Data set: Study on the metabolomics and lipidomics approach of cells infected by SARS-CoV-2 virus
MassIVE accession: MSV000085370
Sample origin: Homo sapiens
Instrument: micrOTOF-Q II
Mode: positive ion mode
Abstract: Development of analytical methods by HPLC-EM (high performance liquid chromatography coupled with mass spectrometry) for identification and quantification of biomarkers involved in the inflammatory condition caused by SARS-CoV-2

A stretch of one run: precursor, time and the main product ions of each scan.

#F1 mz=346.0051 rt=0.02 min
strong (>30%): 112.094 302.016 99.081 97.067 111.089
medium (5-30%): 303.032 95.055 113.124 146.962 258.025 136.101 98.067 286.242 346.004 257.019 101.950 99.971 144.028 114.973 329.326 117.061 143.970 261.008 299.068 230.015 115.977 301.728 301.256 301.848
weak (<5%): 112.009 115.133 303.216 96.957 302.158 269.868 307.202

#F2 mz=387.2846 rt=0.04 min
strong (>30%): 271.200
medium (5-30%): 119.082 253.204 98.062 109.065 273.192 338.042 232.239 357.384 304.030 272.206 102.134 370.886 336.800 369.934 269.776 385.214

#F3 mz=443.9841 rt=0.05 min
strong (>30%): 302.026 346.008 303.017 286.832 259.050 327.024 142.037
medium (5-30%): 98.025 271.121 347.005 353.838 113.950 187.928 112.085 346.274 332.364

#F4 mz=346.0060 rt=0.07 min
strong (>30%): 111.088 112.101 302.010 113.099 258.041
medium (5-30%): 97.061 114.086 303.013 98.051 284.034 100.095 258.206 244.957 323.255 161.085 303.988 300.674
weak (<5%): 308.181 105.099

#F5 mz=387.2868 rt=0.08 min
strong (>30%): 387.284 109.064 97.064 271.191
medium (5-30%): 345.153 91.052 289.207 98.059 355.047 254.204 355.188 372.024 347.023 304.051 115.073 310.130 345.994 269.816 271.286
weak (<5%): 176.794 385.432 105.090 272.718

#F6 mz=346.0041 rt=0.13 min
strong (>30%): 112.096 302.018 111.090 303.021 346.005
medium (5-30%): 256.005 99.096 141.008 186.047 111.990 114.995 258.047 157.005 212.019 115.980 143.086 92.948 95.062 284.033 99.944 304.122 97.010 259.050 257.814 291.743
weak (<5%): 97.065 98.000 142.854

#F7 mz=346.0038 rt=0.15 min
strong (>30%): 112.097 302.026 303.028 97.074 346.008
medium (5-30%): 258.024 99.093 114.971 161.984 113.955 116.946 117.018 259.020 161.003 111.078 261.055 304.051 104.972 301.673 95.051
weak (<5%): 260.863 202.227 281.277 301.793 300.255

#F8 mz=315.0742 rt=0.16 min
strong (>30%): 315.077
medium (5-30%): 131.085 123.041 267.930

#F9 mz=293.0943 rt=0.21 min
strong (>30%): 160.057 114.057 293.090 113.958 115.955 133.069 122.013
medium (5-30%): 116.974 132.070 121.034 131.999 133.902 122.113

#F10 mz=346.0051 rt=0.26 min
strong (>30%): 302.019 112.103 258.026
medium (5-30%): 98.076 145.981 303.026 97.078 108.951 243.013 313.280 91.046 111.106 113.099 305.066 114.935 136.963 101.965 99.085 111.979 112.981 301.783 309.195 302.723
weak (<5%): 264.813 230.024 259.045 258.165

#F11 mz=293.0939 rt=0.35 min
strong (>30%): 132.063 293.091 160.054
medium (5-30%): 114.043 143.074 142.998 93.881

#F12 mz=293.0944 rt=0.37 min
strong (>30%): 132.066
medium (5-30%): 114.059 275.268 131.986

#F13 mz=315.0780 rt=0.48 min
strong (>30%): 257.243 305.673 284.121

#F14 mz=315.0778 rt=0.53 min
strong (>30%): 280.253 299.331 299.240 288.171

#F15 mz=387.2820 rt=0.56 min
strong (>30%): 97.062 109.057 355.019
medium (5-30%): 271.216 253.211 123.068 129.052 276.001 274.921 119.081 101.080 302.076 139.995 273.216 110.923 271.898 281.206 289.231 272.894 337.019 109.931
weak (<5%): 315.998 117.064

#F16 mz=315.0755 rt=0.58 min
strong (>30%): 315.072
medium (5-30%): 232.869 257.096

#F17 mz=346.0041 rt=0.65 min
strong (>30%): 302.018 258.020 112.104 113.105
medium (5-30%): 100.951 303.017 157.000 110.086 143.075 128.950 111.126 146.986 101.947 300.017 99.084 301.027 97.075 98.122
weak (<5%): 302.778 110.956

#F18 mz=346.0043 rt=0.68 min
strong (>30%): 302.019 112.097
medium (5-30%): 111.089 97.071 258.028 119.970 132.982 303.020 285.014 259.035 145.012 130.978 258.897 95.052 344.016 113.106 192.972 301.874 156.028 98.081 115.953 142.974 98.965
weak (<5%): 115.898 261.157 303.675

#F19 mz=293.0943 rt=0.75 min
strong (>30%): 132.068 160.068 114.047 93.067
medium (5-30%): 133.963 117.062 277.220 115.952 131.966 103.063 116.048

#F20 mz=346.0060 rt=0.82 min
strong (>30%): 302.020 112.098 258.025 111.090
medium (5-30%): 98.076 304.020 187.991 113.109 149.960 303.016 132.976 114.930 116.951 95.058 141.984 145.999 154.008 111.982
weak (<5%): 301.878 101.129

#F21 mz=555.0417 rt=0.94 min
strong (>30%): 396.044 346.005 514.912 277.038 302.015 278.026 132.972 459.977 324.105 369.042 126.996
medium (5-30%): 368.042 425.937 414.867 469.438 293.060 496.008 460.890 126.023 316.214 487.932 366.037 495.320 326.072 140.010 308.041 393.989 125.001 323.878 551.945 97.009 285.957 389.970 112.035 280.695 325.046

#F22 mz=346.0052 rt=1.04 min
strong (>30%): 302.029 258.026 112.102 97.073 111.091
medium (5-30%): 336.896 303.022 98.071 143.982 217.890 117.955 114.108 115.939 99.979 259.023 113.000 258.771 328.166
weak (<5%): 133.983 340.809

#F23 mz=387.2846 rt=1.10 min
strong (>30%): 97.054 264.978 105.063 318.935 378.944 119.075 254.205 120.086 352.228 345.308 278.985 289.203 278.037 109.061
medium (5-30%): 242.941 279.080 253.186

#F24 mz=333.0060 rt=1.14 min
strong (>30%): 98.971 286.991 166.969 111.092 292.047
medium (5-30%): 331.231 116.945 307.865 288.948 296.367 124.894 284.915 116.059 166.869 260.253
weak (<5%): 197.156

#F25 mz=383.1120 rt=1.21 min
strong (>30%): 112.893 381.095
medium (5-30%): 315.171 122.920 345.992 260.940 267.009 348.040 306.079 288.942 278.843
weak (<5%): 380.317 113.146

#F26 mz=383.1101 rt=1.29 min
strong (>30%): 112.892 381.032
medium (5-30%): 255.018 106.942 203.041 311.029 114.897 312.833 96.909 276.933 314.979 198.890 298.044 323.952 335.008 337.029 113.128 381.302
weak (<5%): 49.038

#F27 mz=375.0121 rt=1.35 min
strong (>30%): 375.014
medium (5-30%): 112.896 285.018 114.894 331.051 287.055
weak (<5%): 120.960 289.017 315.083 317.008 319.114 261.115 353.035 98.960 303.029 117.956 318.685 338.857 372.949 113.150 339.012 269.041 116.863 324.832 301.046

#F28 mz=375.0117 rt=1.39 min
strong (>30%): 375.015
medium (5-30%): 331.045 285.020
weak (<5%): 98.976 287.030 112.891 137.005 316.095 114.888 338.237 286.013 271.022 315.071 305.060 320.886 329.010 302.897 269.045 373.167 317.974 303.040 372.875 335.672 55.035 335.977 310.091 330.919

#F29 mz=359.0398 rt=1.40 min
strong (>30%): 359.044
medium (5-30%): 269.047 301.038 315.049 287.055
weak (<5%): 112.892 313.025 341.034 357.226 270.034 96.920 132.007 114.902 271.050 103.990 297.035 104.997 268.851 236.920 316.056 323.021 138.050 342.030 286.847 300.845 269.261 286.704 146.016 301.357 313.746 343.095 272.810 272.025

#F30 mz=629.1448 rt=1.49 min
strong (>30%): 337.061
medium (5-30%): 315.079 338.064 279.054
weak (<5%): 629.145 339.064 412.974

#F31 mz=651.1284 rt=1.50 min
strong (>30%): 315.080 359.042
medium (5-30%): 651.135 316.080 269.046
weak (<5%): 301.042 360.046 403.002 381.012

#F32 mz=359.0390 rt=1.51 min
strong (>30%): 359.042
medium (5-30%): 269.051 287.057
weak (<5%): 270.042 255.037 144.096 98.090 141.094 357.253 293.090 301.051 266.953 285.717 314.922 313.023 298.201 315.040 269.272

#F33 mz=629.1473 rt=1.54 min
strong (>30%): 337.060
medium (5-30%): 315.078 338.061
weak (<5%): 279.054 629.144 339.057

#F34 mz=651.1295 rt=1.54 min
strong (>30%): 315.079 359.041
medium (5-30%): 651.137 316.084 269.051 360.045
weak (<5%): 317.083 301.043 257.053 356.031 361.043 287.064

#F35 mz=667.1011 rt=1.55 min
strong (>30%): 375.016 315.078 667.099
medium (5-30%): 331.051 376.021 377.016
weak (<5%): 353.029 316.094 378.029 337.073 285.012 332.056

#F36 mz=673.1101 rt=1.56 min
strong (>30%): 673.111 337.060 315.079
medium (5-30%): 331.051 381.033 316.084 293.096 454.950 396.985
weak (<5%): 671.094 494.966 335.038 314.943 375.005 500.953 221.047 323.020 330.051 355.010 333.012 418.989 359.041 317.065 306.979 291.985 577.092 280.951 353.027 287.053 344.911 626.039 339.042 528.076 456.940 412.966 434.949

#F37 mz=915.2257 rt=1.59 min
strong (>30%): 333.054 331.050 315.070 332.058 625.136
medium (5-30%): 353.023 624.121 645.139 623.132 337.064 317.094 371.009 689.083 316.087 293.088 328.171 335.052 359.041 651.126 288.083 607.158 683.091 306.067 626.124 629.146 368.996 295.106 354.023
weak (<5%): 461.037 750.893 360.041 375.019 667.093 771.957 333.779 352.825

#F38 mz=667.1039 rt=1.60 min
strong (>30%): 375.014 315.078
medium (5-30%): 331.054 376.017 377.005 317.073
weak (<5%): 316.069 332.061 359.049 353.021 321.772 259.023 291.035

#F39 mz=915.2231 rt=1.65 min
strong (>30%): 333.051 331.058 332.057 315.079
medium (5-30%): 334.053 337.047 625.133 288.061 722.643 772.006 446.875 612.614 645.114 293.092 646.124 627.099 317.079 702.811 627.977
weak (<5%): 651.157 833.950 394.104 624.195 342.020 412.987 316.086 192.227 626.285 722.024 662.105 629.131 630.164 820.411 335.858 576.379 645.379

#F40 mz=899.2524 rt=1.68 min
strong (>30%): 315.078 316.082
medium (5-30%): 317.083 609.149 293.105 673.089 705.057 819.974 734.006 677.031 318.077 336.669 331.036 479.021 608.150
weak (<5%): 372.249 676.049 610.408 438.126 541.885 720.983 739.099 610.114 725.027 313.847 315.755 314.845 318.283 375.005 315.908
